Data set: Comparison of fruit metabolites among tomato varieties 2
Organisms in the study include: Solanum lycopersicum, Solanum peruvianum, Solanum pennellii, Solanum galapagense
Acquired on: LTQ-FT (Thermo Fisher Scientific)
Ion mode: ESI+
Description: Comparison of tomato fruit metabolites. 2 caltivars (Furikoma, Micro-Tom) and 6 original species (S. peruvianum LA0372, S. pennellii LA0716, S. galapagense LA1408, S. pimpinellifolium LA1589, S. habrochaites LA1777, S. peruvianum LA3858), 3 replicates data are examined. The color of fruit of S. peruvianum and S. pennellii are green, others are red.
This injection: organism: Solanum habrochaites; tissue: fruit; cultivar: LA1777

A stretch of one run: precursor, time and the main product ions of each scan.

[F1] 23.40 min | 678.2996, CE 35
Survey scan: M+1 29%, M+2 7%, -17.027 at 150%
205.2332 : 7
215.1613 : 5
230.9459 : 10
233.1459 : 100
249.0525 : 8
251.0262 : 5
341.1259 : 8
377.0413 : 6
417.0573 : 4
419.1522 : 6
427.0205 : 7
435.0134 : 8
444.1415 : 5
445.0833 : 35
462.4269 : 8
463.0468 : 53
480.1816 : 8
481.0823 : 35
498.9741 : 6
624.8952 : 5
642.8468 : 5

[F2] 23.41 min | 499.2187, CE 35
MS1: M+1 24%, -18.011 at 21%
187.1473 : 8
205.1487 : 32
212.9412 : 4
215.2375 : 11
231.1475 : 31
233.0687 : 100
248.9721 : 29
251.0515 : 99
275.1842 : 6
318.2707 : 5
319.1668 : 7
321.3598 : 4
362.2266 : 5
417.2305 : 4
435.0526 : 5
437.4720 : 7
444.9697 : 13
447.2010 : 5
453.1862 : 5
463.1123 : 80
471.1959 : 5
481.2433 : 67

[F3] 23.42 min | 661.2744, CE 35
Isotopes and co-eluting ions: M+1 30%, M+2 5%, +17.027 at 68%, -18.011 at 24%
324.3718 : 10
389.2043 : 22
394.9735 : 12
443.3566 : 13
476.9954 : 9
481.2854 : 9
519.2029 : 11
532.4464 : 9
533.4806 : 13
538.3987 : 8
580.3195 : 15
583.1929 : 7
599.4121 : 11
616.2380 : 8
617.1132 : 9
624.7956 : 17
628.8719 : 21
631.0200 : 17
638.9929 : 25
642.5374 : 25
643.2593 : 100
644.8038 : 23

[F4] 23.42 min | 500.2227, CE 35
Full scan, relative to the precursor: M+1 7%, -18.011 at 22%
156.0892 : 24
174.1523 : 58
206.0893 : 13
231.0398 : 8
233.2146 : 26
234.1775 : 38
249.1532 : 20
250.0975 : 6
251.0722 : 25
252.0646 : 69
300.0396 : 24
318.2419 : 53
341.2175 : 7
360.3649 : 9
382.8992 : 10
412.2247 : 25
418.9247 : 18
456.3519 : 10
463.5011 : 12
464.1606 : 72
481.9780 : 100
491.3324 : 9

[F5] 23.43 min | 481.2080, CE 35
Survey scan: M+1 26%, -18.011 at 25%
144.9311 : 5
159.1727 : 7
161.1775 : 10
163.1722 : 4
165.1107 : 5
177.0045 : 6
203.2592 : 5
205.2438 : 20
213.0992 : 4
215.2620 : 16
231.1683 : 17
233.1961 : 81
249.1985 : 7
261.1576 : 11
313.1437 : 5
341.1986 : 9
359.2469 : 9
377.1913 : 9
419.2739 : 33
435.2440 : 14
445.1444 : 18
463.1756 : 100

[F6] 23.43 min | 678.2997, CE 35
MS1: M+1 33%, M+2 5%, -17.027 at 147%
215.1288 : 8
231.0540 : 10
233.1003 : 100
248.9731 : 9
251.0761 : 5
323.3267 : 6
341.1985 : 5
417.0948 : 4
419.1261 : 5
427.1658 : 8
435.1096 : 4
444.3754 : 7
444.9766 : 44
463.0904 : 66
480.1030 : 4
481.0026 : 41
498.6589 : 14
642.6854 : 7

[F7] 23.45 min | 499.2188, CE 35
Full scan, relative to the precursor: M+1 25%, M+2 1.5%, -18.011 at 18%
177.0379 : 16
205.1508 : 19
215.0012 : 9
231.0602 : 18
233.1299 : 65
248.7611 : 13
251.1450 : 100
307.1708 : 6
318.9716 : 6
337.2152 : 7
413.6891 : 5
439.3358 : 8
453.1645 : 9
463.1895 : 51
480.3235 : 7
481.1180 : 40
482.0258 : 5

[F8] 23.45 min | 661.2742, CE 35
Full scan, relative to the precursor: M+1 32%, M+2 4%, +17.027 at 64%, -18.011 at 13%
231.2286 : 13
267.2698 : 13
331.1340 : 25
357.1195 : 10
415.2830 : 9
440.2446 : 22
475.0436 : 9
500.1563 : 15
503.2516 : 16
521.9960 : 19
531.3239 : 19
573.2978 : 12
581.3076 : 11
586.0886 : 20
594.9867 : 19
600.4435 : 16
617.3152 : 21
625.2579 : 22
629.3517 : 28
634.8142 : 13
642.1451 : 11
643.2727 : 100

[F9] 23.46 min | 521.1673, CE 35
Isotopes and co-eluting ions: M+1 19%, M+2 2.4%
177.1485 : 100
195.1115 : 19
249.1281 : 18
273.0562 : 51
297.2012 : 14
302.9434 : 16
320.9797 : 11
324.1469 : 12
338.8217 : 41
359.3412 : 22
381.0573 : 8
391.2471 : 8
440.0210 : 23
471.1873 : 14
474.9319 : 10
477.2602 : 23
484.7661 : 12
485.6755 : 15
496.3194 : 9
502.9647 : 62
503.7275 : 21
504.5916 : 8

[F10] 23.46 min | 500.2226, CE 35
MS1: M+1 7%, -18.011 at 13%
174.2210 : 21
194.1360 : 13
215.0912 : 20
233.1967 : 45
234.2411 : 29
249.0603 : 21
250.9763 : 71
252.3047 : 24
282.2514 : 21
300.2087 : 64
318.1638 : 60
366.8588 : 22
388.1617 : 14
411.3235 : 18
412.4272 : 12
445.4980 : 26
454.2611 : 37
455.7860 : 14
463.9235 : 35
477.8014 : 25
481.9565 : 100
484.8283 : 12

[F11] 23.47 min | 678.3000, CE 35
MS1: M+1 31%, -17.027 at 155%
213.0958 : 7
215.2723 : 14
231.0525 : 19
233.1387 : 95
249.1014 : 11
250.9867 : 10
295.1411 : 5
323.3254 : 12
341.2613 : 19
359.2150 : 10
377.3664 : 5
401.1498 : 6
416.9107 : 5
419.2296 : 11
427.1934 : 13
435.1177 : 10
445.0148 : 75
463.0100 : 100
480.8940 : 63
498.0342 : 11
498.8496 : 36
642.7946 : 7

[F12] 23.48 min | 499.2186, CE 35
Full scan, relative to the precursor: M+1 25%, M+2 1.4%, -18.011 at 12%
187.1789 : 13
205.1280 : 35
213.1108 : 7
215.2526 : 8
231.0985 : 14
233.1375 : 89
249.1803 : 20
251.0204 : 100
325.2228 : 9
337.2905 : 13
341.2054 : 12
435.3068 : 6
444.9616 : 13
453.2338 : 7
455.2383 : 12
463.1629 : 54
476.8506 : 14
479.6764 : 8
480.3954 : 8
481.0520 : 68
481.9679 : 10
490.8576 : 6

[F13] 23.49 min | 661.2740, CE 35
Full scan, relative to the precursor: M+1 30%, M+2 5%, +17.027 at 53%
331.2840 : 12
360.3822 : 19
373.3240 : 28
395.1230 : 10
416.1601 : 11
423.1688 : 15
426.3732 : 9
452.1998 : 12
463.7725 : 19
474.2226 : 9
497.1973 : 31
503.4677 : 39
504.2980 : 27
524.3173 : 28
570.8041 : 27
580.6353 : 22
599.2728 : 14
606.4855 : 16
615.1609 : 22
629.3749 : 45
643.0156 : 100
644.0761 : 11

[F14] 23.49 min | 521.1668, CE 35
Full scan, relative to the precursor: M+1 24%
177.2207 : 56
195.1281 : 8
261.2275 : 7
273.1523 : 100
280.2576 : 5
293.2969 : 8
297.1621 : 6
303.2018 : 10
324.1555 : 5
339.1306 : 33
341.2938 : 9
350.1689 : 9
358.8475 : 26
381.1192 : 10
443.4589 : 7
467.2017 : 7
475.0077 : 5
475.8873 : 7
477.1516 : 5
484.9503 : 11
502.5456 : 8
503.2468 : 37

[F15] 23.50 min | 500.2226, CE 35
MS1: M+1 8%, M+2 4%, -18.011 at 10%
159.0617 : 14
160.1100 : 16
227.2801 : 13
251.0676 : 27
251.9077 : 49
271.1805 : 20
318.2310 : 61
338.2586 : 19
363.1069 : 13
376.3893 : 19
431.2381 : 15
436.2914 : 13
446.4451 : 45
454.3502 : 14
463.9982 : 34
471.8733 : 17
477.0910 : 29
478.4468 : 17
482.1490 : 100
483.4892 : 64
485.9793 : 32
490.8011 : 76

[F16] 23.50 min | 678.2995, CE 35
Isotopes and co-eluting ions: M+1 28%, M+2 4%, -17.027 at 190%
205.0738 : 6
215.2573 : 10
231.0858 : 11
233.1113 : 95
249.0704 : 12
323.2686 : 11
341.2524 : 10
359.0585 : 7
419.2489 : 6
427.0261 : 12
434.9059 : 10
445.0918 : 67
462.5521 : 12
463.2029 : 100
480.3669 : 18
480.9882 : 41
498.4153 : 29
499.1091 : 12
580.9985 : 7
624.1269 : 6
625.0447 : 6
660.1702 : 5

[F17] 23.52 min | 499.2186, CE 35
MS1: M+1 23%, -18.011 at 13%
147.1639 : 9
162.9767 : 21
177.0410 : 9
231.1608 : 18
233.0794 : 64
249.0199 : 16
251.1093 : 76
307.1273 : 14
359.0084 : 8
383.2404 : 8
384.2725 : 8
387.2736 : 8
419.2169 : 11
445.2039 : 9
453.2069 : 12
455.1505 : 20
462.5179 : 32
463.1980 : 51
481.0451 : 100
483.4536 : 9
485.8464 : 9
490.4148 : 22

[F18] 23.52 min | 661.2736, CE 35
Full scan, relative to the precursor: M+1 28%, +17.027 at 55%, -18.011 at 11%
225.8221 : 26
314.9097 : 38
379.1394 : 51
438.7725 : 35
448.3082 : 21
468.9370 : 24
494.1823 : 20
497.9871 : 27
504.0582 : 32
508.4785 : 20
554.6547 : 56
556.1567 : 24
574.9306 : 20
580.1462 : 19
599.4172 : 39
617.0621 : 32
625.4221 : 34
629.1883 : 90
630.6683 : 32
633.4003 : 28
637.8260 : 33
642.8961 : 100

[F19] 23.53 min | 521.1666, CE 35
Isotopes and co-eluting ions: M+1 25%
177.0260 : 73
195.1052 : 11
273.0467 : 100
291.1476 : 5
293.2432 : 8
303.0245 : 7
308.9788 : 4
311.2905 : 5
315.0793 : 4
338.4033 : 4
339.1390 : 29
359.0120 : 9
381.1927 : 18
391.3201 : 4
485.2378 : 11
501.7357 : 5
502.5861 : 9
503.1953 : 23
504.2808 : 17

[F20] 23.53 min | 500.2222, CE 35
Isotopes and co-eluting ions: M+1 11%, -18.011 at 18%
232.2534 : 12
232.9871 : 11
252.1254 : 17
318.1749 : 14
324.9788 : 13
333.2576 : 12
360.0127 : 10
363.0521 : 28
376.7815 : 34
389.3480 : 20
412.2584 : 29
439.7839 : 32
453.4644 : 16
462.6927 : 19
464.1487 : 25
469.9038 : 9
472.4039 : 10
474.3677 : 11
482.1848 : 100
482.9890 : 26
483.8177 : 14
490.7899 : 10

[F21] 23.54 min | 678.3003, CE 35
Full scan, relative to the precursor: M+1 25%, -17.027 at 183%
215.2135 : 15
230.9988 : 16
233.1166 : 100
249.0013 : 15
323.3742 : 9
340.9088 : 8
359.0192 : 5
377.2151 : 5
419.1265 : 5
427.1261 : 6
444.4827 : 13
445.2527 : 41
463.0590 : 48
480.5831 : 16
481.2936 : 14
498.3710 : 13
516.2606 : 4
588.4062 : 7
603.2424 : 5
622.3875 : 5
643.0917 : 7
660.3918 : 15

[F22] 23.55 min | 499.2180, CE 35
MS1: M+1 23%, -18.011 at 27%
172.9000 : 7
205.1070 : 26
215.2288 : 7
233.1069 : 33
251.0637 : 40
305.3141 : 26
307.2239 : 9
347.0604 : 5
369.9561 : 6
382.2514 : 8
408.9189 : 10
411.9849 : 16
412.8521 : 6
418.1419 : 8
425.2774 : 10
439.5067 : 14
447.4785 : 7
452.9588 : 8
454.8720 : 24
463.0478 : 18
474.7462 : 15
481.0515 : 100

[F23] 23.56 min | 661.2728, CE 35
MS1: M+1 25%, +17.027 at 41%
217.1179 : 11
317.9993 : 10
353.2049 : 16
361.1720 : 10
411.0341 : 21
433.1809 : 11
436.2303 : 10
461.1508 : 11
499.2425 : 28
531.7336 : 10
565.7782 : 11
584.1320 : 19
585.2895 : 18
586.4885 : 18
605.6025 : 16
614.8527 : 39
617.1329 : 29
620.3655 : 15
625.1309 : 12
636.1065 : 39
641.2083 : 15
643.0230 : 100

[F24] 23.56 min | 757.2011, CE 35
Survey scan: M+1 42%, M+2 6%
287.0389 : 100
291.2622 : 35
328.9040 : 19
353.1039 : 31
371.2405 : 27
400.7241 : 16
436.2676 : 17
439.1936 : 14
449.0554 : 19
484.2625 : 33
547.3265 : 22
560.1867 : 25
564.7590 : 45
593.0602 : 16
594.3544 : 40
595.1484 : 34
619.3169 : 19
649.1558 : 20
659.4899 : 17
680.5967 : 14
738.4139 : 70
741.7975 : 39

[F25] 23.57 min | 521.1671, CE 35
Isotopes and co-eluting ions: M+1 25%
177.1680 : 58
195.1684 : 13
273.1445 : 100
293.3123 : 7
297.3182 : 7
315.2680 : 8
324.4022 : 5
339.0765 : 42
341.9108 : 7
359.2992 : 15
381.1981 : 15
401.1407 : 11
423.2271 : 7
431.2194 : 14
433.4206 : 5
440.1188 : 15
474.9762 : 5
485.0359 : 13
493.5125 : 8
502.5438 : 7
503.1830 : 41
504.3736 : 7

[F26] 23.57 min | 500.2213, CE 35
147.1810 : 23
243.1553 : 35
252.2345 : 11
337.1676 : 11
338.1560 : 24
348.7195 : 34
354.9874 : 12
362.4146 : 20
381.2806 : 21
395.8874 : 26
403.3053 : 18
409.6798 : 19
412.4179 : 100
421.9600 : 18
440.4608 : 15
454.2968 : 10
463.9823 : 37
468.3840 : 16
481.4067 : 28
482.1085 : 89
484.0531 : 23
487.9309 : 18

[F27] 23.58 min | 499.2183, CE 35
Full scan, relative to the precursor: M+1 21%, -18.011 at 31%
163.0178 : 36
215.2079 : 13
232.9966 : 100
249.2361 : 26
251.1667 : 67
258.9184 : 22
267.0724 : 18
275.0199 : 13
306.1720 : 15
319.1681 : 46
334.0171 : 25
337.2123 : 17
358.9511 : 29
360.9794 : 20
412.3717 : 19
453.2689 : 27
459.0623 : 14
462.1208 : 29
463.2524 : 41
469.4181 : 17
481.0289 : 99
490.7557 : 18

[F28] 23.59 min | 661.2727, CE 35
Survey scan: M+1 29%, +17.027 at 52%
244.9072 : 11
251.1828 : 27
347.0759 : 14
392.9749 : 19
405.8144 : 15
449.2457 : 16
476.5209 : 14
503.2313 : 12
504.4817 : 19
527.2546 : 12
540.2468 : 10
554.0558 : 10
559.3086 : 13
571.0409 : 21
579.5733 : 10
597.2262 : 16
614.9427 : 100
617.3322 : 11
629.2819 : 44
632.7867 : 56
643.1892 : 100
644.1121 : 20

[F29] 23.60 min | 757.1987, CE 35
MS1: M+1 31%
287.1166 : 67
309.1052 : 48
409.0254 : 29
413.3208 : 27
419.2938 : 27
431.1866 : 27
458.1890 : 29
491.1566 : 26
534.4416 : 30
564.1060 : 45
565.3428 : 59
594.4754 : 48
628.1274 : 29
655.2415 : 37
666.3403 : 33
675.6436 : 34
685.4831 : 58
694.3720 : 39
729.7451 : 33
738.2933 : 71
739.2421 : 53
740.2704 : 100

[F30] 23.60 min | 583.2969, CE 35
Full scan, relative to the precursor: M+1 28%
269.9848 : 15
323.1188 : 17
362.3479 : 20
403.6954 : 23
415.1425 : 32
421.1392 : 35
443.1355 : 19
449.7639 : 15
466.9296 : 35
479.1160 : 100
480.9294 : 18
492.7112 : 28
501.9111 : 18
510.9149 : 29
533.3150 : 55
534.1407 : 39
553.8283 : 66
555.6532 : 30
556.6656 : 20
565.2164 : 63
566.2648 : 23
574.5362 : 19

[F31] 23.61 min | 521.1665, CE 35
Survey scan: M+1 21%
177.0481 : 100
187.0364 : 27
195.1531 : 15
273.3402 : 64
292.8068 : 13
315.0336 : 13
323.9932 : 21
329.1483 : 41
339.1127 : 20
346.7522 : 20
350.3596 : 19
359.1401 : 27
370.0383 : 12
373.3196 : 11
381.1224 : 23
418.7523 : 12
431.2956 : 13
440.2859 : 33
465.1507 : 13
484.9222 : 40
502.9926 : 83
504.1077 : 25

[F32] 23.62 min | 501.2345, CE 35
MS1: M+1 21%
177.8802 : 6
221.0119 : 7
234.9328 : 11
249.0871 : 12
251.3106 : 13
253.2714 : 6
266.9319 : 29
291.1829 : 5
319.3153 : 7
339.2250 : 6
353.3489 : 8
372.0614 : 16
373.6969 : 11
380.2888 : 7
381.0430 : 5
396.3917 : 8
405.2825 : 11
409.9046 : 6
457.1897 : 12
465.2735 : 36
479.0499 : 14
483.0642 : 100

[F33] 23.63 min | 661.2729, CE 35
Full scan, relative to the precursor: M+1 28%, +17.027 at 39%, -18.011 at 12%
241.1125 : 14
266.9762 : 19
335.1440 : 38
395.0953 : 28
438.2339 : 16
453.7973 : 18
457.2462 : 16
480.9097 : 19
503.2264 : 24
522.2811 : 20
542.1512 : 31
557.1750 : 14
561.1982 : 47
564.7281 : 15
580.3040 : 20
606.6779 : 17
615.2020 : 100
617.3579 : 27
625.4614 : 29
628.8810 : 43
629.7007 : 41
643.1647 : 73

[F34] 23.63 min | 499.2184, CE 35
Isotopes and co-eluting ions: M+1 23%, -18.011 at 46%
145.1497 : 7
162.9720 : 9
197.8683 : 6
231.1387 : 9
233.0542 : 22
251.0717 : 27
266.9789 : 7
307.2734 : 6
322.6909 : 6
336.8526 : 12
360.3925 : 9
381.2837 : 9
386.9944 : 7
411.3528 : 12
415.7292 : 6
426.4518 : 15
452.9051 : 26
463.2408 : 6
471.4879 : 11
481.1254 : 100
482.2818 : 7
489.8345 : 14

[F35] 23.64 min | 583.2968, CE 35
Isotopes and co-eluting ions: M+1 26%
362.2108 : 11
421.2693 : 39
461.6569 : 14
467.5122 : 21
479.1429 : 31
492.1644 : 12
502.2432 : 22
510.2433 : 32
524.8226 : 14
526.4942 : 17
533.1014 : 68
533.9713 : 18
537.1425 : 13
539.2854 : 20
545.1592 : 26
551.1554 : 12
554.1130 : 28
561.4944 : 24
565.0110 : 100
566.3553 : 30
567.4186 : 37
573.6609 : 22

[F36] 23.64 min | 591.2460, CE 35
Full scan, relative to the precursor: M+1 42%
173.1359 : 6
183.2067 : 7
185.0439 : 4
201.1148 : 16
217.0443 : 5
219.2635 : 10
229.0565 : 5
247.2270 : 13
273.2879 : 6
289.1218 : 5
307.1406 : 10
367.2430 : 14
373.0618 : 38
391.0168 : 100
408.9855 : 66
498.2730 : 4
510.1390 : 9
518.9948 : 10
536.8588 : 16
554.8777 : 26
555.4945 : 6
573.1017 : 50

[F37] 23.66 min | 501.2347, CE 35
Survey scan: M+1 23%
176.9704 : 7
178.1355 : 4
235.2623 : 6
253.2881 : 10
254.3100 : 5
267.2527 : 11
281.1275 : 4
319.2026 : 5
327.9374 : 5
339.0387 : 13
350.9774 : 5
367.1685 : 7
369.3744 : 4
448.0096 : 5
456.1817 : 12
457.1104 : 10
465.1969 : 32
482.5650 : 13
483.2239 : 100
485.2244 : 5

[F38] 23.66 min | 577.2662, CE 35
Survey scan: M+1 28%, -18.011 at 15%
233.1562 : 9
253.1828 : 9
255.2800 : 18
256.2448 : 9
273.1795 : 11
329.2424 : 14
358.9186 : 7
379.3583 : 11
395.1100 : 19
396.4382 : 10
397.2640 : 29
414.4279 : 16
415.2117 : 23
440.0948 : 12
505.2564 : 9
523.3043 : 15
533.2455 : 59
540.9156 : 36
541.7042 : 6
545.1054 : 8
548.6407 : 23
559.0211 : 100

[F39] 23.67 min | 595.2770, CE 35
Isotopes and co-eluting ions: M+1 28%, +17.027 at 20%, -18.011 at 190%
195.1075 : 11
338.2681 : 12
347.0776 : 65
354.2537 : 12
383.4212 : 33
397.3146 : 21
412.9752 : 13
415.1977 : 14
419.3807 : 12
430.3147 : 18
432.9968 : 22
434.2624 : 77
448.2737 : 21
496.9130 : 8
501.1606 : 8
514.3376 : 8
540.9957 : 9
551.2257 : 27
559.2458 : 19
576.5595 : 10
577.3138 : 100
585.8752 : 11

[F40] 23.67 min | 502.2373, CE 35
201.2546 : 11
219.1826 : 52
236.2657 : 35
237.0895 : 22
310.0814 : 100
322.3524 : 13
388.1774 : 14
405.0885 : 13
405.8191 : 17
414.1875 : 41
426.8478 : 10
437.4393 : 16
447.6540 : 17
448.4258 : 20
456.5396 : 20
458.5277 : 11
459.2318 : 14
465.9604 : 15
467.2722 : 16
470.2609 : 20
484.1128 : 80
485.2940 : 24

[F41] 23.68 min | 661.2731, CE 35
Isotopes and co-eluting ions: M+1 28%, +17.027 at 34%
281.2244 : 29
300.9363 : 11
302.9957 : 10
316.9699 : 10
328.9117 : 8
373.2776 : 9
378.9884 : 9
394.4733 : 8
437.1418 : 7
443.2402 : 9
461.1318 : 10
483.4539 : 7
498.4079 : 17
499.4435 : 10
503.2255 : 9
504.6526 : 14
580.3533 : 14
615.1622 : 13
625.0983 : 34
629.2639 : 11
632.5488 : 17
643.2507 : 100

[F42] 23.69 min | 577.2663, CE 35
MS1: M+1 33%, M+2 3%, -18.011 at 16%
233.1697 : 6
273.1147 : 5
377.1053 : 15
379.0728 : 8
395.1892 : 15
396.3120 : 9
397.2705 : 21
415.1898 : 9
425.8215 : 4
495.8801 : 4
523.0151 : 8
533.3024 : 11
541.1400 : 21
549.1204 : 10
558.4268 : 6
559.1665 : 100

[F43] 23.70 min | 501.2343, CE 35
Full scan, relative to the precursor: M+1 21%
217.1235 : 5
232.1438 : 8
235.0802 : 9
241.2436 : 5
249.2055 : 11
253.1993 : 14
267.0974 : 17
309.2068 : 5
325.2524 : 8
354.1412 : 14
376.2216 : 6
398.2852 : 8
443.3368 : 5
452.0424 : 5
455.3878 : 8
457.3839 : 11
465.3287 : 17
469.2569 : 6
483.1111 : 100
484.2176 : 5
485.9294 : 6
491.9557 : 9

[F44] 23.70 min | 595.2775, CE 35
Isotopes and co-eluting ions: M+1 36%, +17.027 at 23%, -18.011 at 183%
195.1257 : 14
230.2020 : 9
269.1790 : 8
271.0377 : 8
347.1475 : 92
368.4181 : 11
383.3092 : 37
397.1971 : 18
415.0255 : 10
422.1705 : 8
433.1470 : 10
434.1649 : 45
448.7047 : 7
466.5607 : 9
497.3367 : 11
514.2328 : 31
539.2144 : 9
551.2394 : 14
558.9616 : 18
563.4211 : 23
577.2566 : 100
578.4042 : 21

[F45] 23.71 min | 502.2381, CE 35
235.9109 : 8
237.1632 : 60
268.2726 : 8
302.8905 : 5
310.0275 : 29
322.2378 : 6
328.1265 : 5
333.9904 : 4
340.3959 : 7
385.4679 : 14
399.4641 : 5
411.8505 : 6
414.4148 : 100
449.0211 : 9
456.1634 : 10
464.3011 : 7
466.0574 : 18
467.2662 : 6
472.3952 : 5
484.1683 : 60
485.3677 : 34
493.2929 : 12

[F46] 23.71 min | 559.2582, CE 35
233.1737 : 14
359.2516 : 15
367.2997 : 12
377.2327 : 23
379.2468 : 44
395.2548 : 7
397.2654 : 44
456.2111 : 15
462.4924 : 100
466.0802 : 24
466.7311 : 7
472.3246 : 70
503.1520 : 13
503.8701 : 9
515.3321 : 8
522.9723 : 16
532.1793 : 11
534.2791 : 9
537.5700 : 76
541.1907 : 69
543.3289 : 11
547.3026 : 21

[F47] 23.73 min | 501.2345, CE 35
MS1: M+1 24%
175.1749 : 5
204.8508 : 5
227.1416 : 6
232.1350 : 8
233.2076 : 7
249.1050 : 12
253.1938 : 14
267.3040 : 18
305.3680 : 11
339.3178 : 22
354.2650 : 35
355.1255 : 9
372.0474 : 22
377.1936 : 4
381.3089 : 4
456.1114 : 8
457.2345 : 8
465.2692 : 19
483.1314 : 100

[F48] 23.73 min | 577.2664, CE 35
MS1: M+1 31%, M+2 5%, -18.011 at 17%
365.3332 : 11
376.7695 : 15
379.1785 : 13
394.9008 : 13
396.4279 : 17
397.2352 : 24
415.3790 : 15
435.1362 : 13
440.2087 : 10
452.7211 : 7
477.1736 : 7
495.7997 : 12
505.2368 : 10
515.6994 : 9
523.5475 : 9
533.2889 : 22
540.0002 : 8
540.9557 : 33
545.1022 : 8
548.6143 : 16
559.0031 : 100
568.5092 : 14

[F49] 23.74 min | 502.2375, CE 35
159.0015 : 5
185.1337 : 7
219.2067 : 17
235.2124 : 4
237.1835 : 7
249.1534 : 5
273.1240 : 5
290.9662 : 5
310.1347 : 20
354.3214 : 6
402.7130 : 7
414.1831 : 100
456.4195 : 6
458.4045 : 7
464.8086 : 7
466.1320 : 5
472.1613 : 4
484.0862 : 50
485.2530 : 8
493.4591 : 7

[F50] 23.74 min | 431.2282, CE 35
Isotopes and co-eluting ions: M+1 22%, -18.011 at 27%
128.0799 : 10
128.9050 : 5
187.2266 : 11
195.2196 : 7
251.1295 : 5
269.2512 : 97
271.0636 : 6
277.3040 : 9
279.1571 : 6
287.1671 : 5
312.3715 : 6
327.2128 : 35
349.4006 : 18
387.0401 : 12
395.0989 : 12
396.2965 : 5
396.9309 : 12
398.9353 : 8
413.2765 : 100
414.1116 : 29
421.8332 : 23
423.3508 : 19

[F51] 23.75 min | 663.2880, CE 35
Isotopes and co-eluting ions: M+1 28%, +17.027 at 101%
359.0125 : 21
378.9199 : 26
380.8583 : 17
396.7159 : 17
415.0526 : 100
463.1291 : 22
471.2446 : 17
481.1228 : 44
483.8361 : 32
500.7880 : 22
535.3409 : 18
540.4092 : 41
551.3421 : 45
564.2006 : 20
603.6683 : 20
607.2433 : 30
615.7296 : 23
617.4857 : 32
627.1735 : 16
640.7574 : 16
644.5910 : 25
645.3210 : 59

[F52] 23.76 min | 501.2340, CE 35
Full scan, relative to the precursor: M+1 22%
159.9234 : 6
173.2245 : 7
217.2283 : 7
249.0855 : 10
250.2227 : 14
251.1579 : 29
252.8974 : 9
267.1216 : 16
270.8911 : 6
320.3742 : 8
336.2421 : 11
354.1819 : 41
372.1895 : 8
410.9455 : 6
411.6671 : 6
420.3044 : 8
452.2209 : 7
453.3232 : 7
457.2197 : 9
460.0226 : 6
465.1324 : 8
483.2208 : 100

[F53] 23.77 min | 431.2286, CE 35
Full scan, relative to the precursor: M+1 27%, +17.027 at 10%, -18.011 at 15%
232.7883 : 13
249.2190 : 20
253.1797 : 22
269.1897 : 28
272.7552 : 22
279.2133 : 29
291.2964 : 23
312.0576 : 26
336.7441 : 30
341.2516 : 29
342.2592 : 11
342.8788 : 25
357.2319 : 24
359.8846 : 18
368.3884 : 12
390.8484 : 38
395.3424 : 19
405.0604 : 21
405.7525 : 25
409.8354 : 14
413.1854 : 100
422.0322 : 77

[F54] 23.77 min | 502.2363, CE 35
173.0782 : 5
236.1284 : 10
236.9733 : 6
273.1909 : 6
310.1417 : 15
355.1987 : 5
370.4134 : 11
397.9931 : 11
414.4657 : 100
421.3827 : 6
430.6906 : 6
449.0551 : 6
458.3827 : 5
466.2888 : 9
466.9802 : 4
480.4649 : 5
484.2309 : 36
485.2669 : 5
486.2466 : 10
488.0688 : 6

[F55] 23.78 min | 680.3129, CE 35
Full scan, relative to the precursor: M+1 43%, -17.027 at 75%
421.3295 : 12
465.1016 : 39
482.5676 : 9
483.2145 : 100
500.8533 : 11
662.1884 : 5
665.9659 : 5

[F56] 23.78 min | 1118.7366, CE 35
443.0547 : 100
492.1933 : 34
718.9761 : 46
724.3118 : 17
774.1754 : 14
823.4747 : 15
867.1499 : 31
938.2848 : 11
1030.2386 : 38
1100.4697 : 27

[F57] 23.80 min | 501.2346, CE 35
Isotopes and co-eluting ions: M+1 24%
177.0390 : 26
233.2273 : 15
252.2498 : 13
253.0868 : 20
267.1104 : 12
296.1614 : 9
319.1732 : 8
329.1843 : 10
339.1520 : 13
366.4012 : 14
396.3115 : 10
403.0138 : 11
407.3335 : 9
414.9551 : 16
419.5009 : 11
427.2479 : 12
465.0127 : 37
483.2470 : 100
484.2920 : 10
486.4714 : 10
490.3737 : 10
492.2652 : 24

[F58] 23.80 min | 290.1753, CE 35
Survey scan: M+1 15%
220.2360 : 5
231.2757 : 8
262.2155 : 100
272.2119 : 12
273.1794 : 12

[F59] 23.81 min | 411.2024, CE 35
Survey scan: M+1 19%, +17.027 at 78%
153.1466 : 6
213.2465 : 13
221.9722 : 9
249.0819 : 53
255.1993 : 11
259.3022 : 8
337.2599 : 8
342.8049 : 100
347.2034 : 8
351.1021 : 37
369.4215 : 6
371.7754 : 12
375.1362 : 17
379.2387 : 18
382.3446 : 8
384.2639 : 8
392.7119 : 19
393.4119 : 55
394.2086 : 10
396.3271 : 10
400.1198 : 35
402.3794 : 14

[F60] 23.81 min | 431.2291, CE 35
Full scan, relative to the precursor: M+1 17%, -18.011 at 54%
127.0997 : 9
135.1183 : 8
175.2283 : 23
197.1669 : 9
204.2174 : 7
225.2492 : 22
269.0136 : 11
287.0114 : 9
306.0156 : 100
306.7301 : 54
309.1270 : 12
327.3792 : 10
341.2193 : 39
344.9725 : 8
350.2101 : 94
351.1376 : 13
352.7345 : 8
369.4091 : 24
408.7188 : 14
412.1324 : 11
413.2696 : 54
422.1046 : 59

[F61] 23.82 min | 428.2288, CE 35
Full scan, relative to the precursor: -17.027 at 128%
230.2886 : 6
249.1604 : 47
269.2445 : 12
282.3042 : 9
296.2169 : 22
330.3392 : 5
345.8271 : 4
370.3726 : 5
392.3307 : 6
396.2851 : 12
410.8129 : 100
414.8383 : 5
419.0302 : 13

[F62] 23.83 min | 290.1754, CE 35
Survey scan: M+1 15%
159.0983 : 4
163.9855 : 5
174.0468 : 4
186.1985 : 6
203.2452 : 14
209.1559 : 7
213.0831 : 6
224.2294 : 12
228.1567 : 5
230.2205 : 8
237.1008 : 5
249.0369 : 4
254.1985 : 29
262.1648 : 100
272.2597 : 45
273.1937 : 44

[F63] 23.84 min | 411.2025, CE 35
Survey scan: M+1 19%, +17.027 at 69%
159.0343 : 9
203.1646 : 22
249.2223 : 100
262.0550 : 13
309.1534 : 4
323.1970 : 13
342.9349 : 16
347.0505 : 7
379.3744 : 34
383.0409 : 17
384.0902 : 5
393.3575 : 32
395.2214 : 7
396.0439 : 56
402.4676 : 19
